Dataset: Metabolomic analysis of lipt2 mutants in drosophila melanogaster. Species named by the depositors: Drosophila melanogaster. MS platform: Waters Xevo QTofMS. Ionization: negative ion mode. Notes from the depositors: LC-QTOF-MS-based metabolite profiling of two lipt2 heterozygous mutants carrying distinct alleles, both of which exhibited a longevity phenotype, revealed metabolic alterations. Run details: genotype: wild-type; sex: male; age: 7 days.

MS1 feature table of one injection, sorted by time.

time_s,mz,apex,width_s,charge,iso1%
1154,242.966,1.1e1,6,-,-
1155,188.972,1.3e1,6,-,-
1156,142.979,1.2e1,5,-,-
1159,89.023,5.1e0,6,-,-
1162,60.020,1.1e1,4,-,-
1162,158.994,4.1e0,8,-,-
1163,105.022,3.0e0,8,-,-
1167,156.106,2.0e0,10,-,-
1168,116.973,4.1e0,6,-,-
1169,223.021,6.1e0,9,-,-
1169,89.023,3.0e0,6,-,-
1171,142.018,7.6e0,4,-,-
1172,186.963,3.0e0,7,-,-
1173,242.968,9.1e0,5,-,-
1176,142.022,1.1e1,6,-,-
1176,192.966,3.0e0,3,-,-
1178,60.015,8.1e0,3,-,-
1179,118.917,1.5e1,9,-,-
1181,244.966,7.1e0,6,-,-
1186,158.992,8.6e0,3,-,-
1186,125.042,3.0e0,6,-,-
1187,142.970,1.3e1,4,-,-
1189,100.041,2.0e0,7,-,-
1191,228.948,2.0e0,8,-,-
1191,156.106,4.1e0,4,-,-
1193,188.969,9.1e0,10,-,-
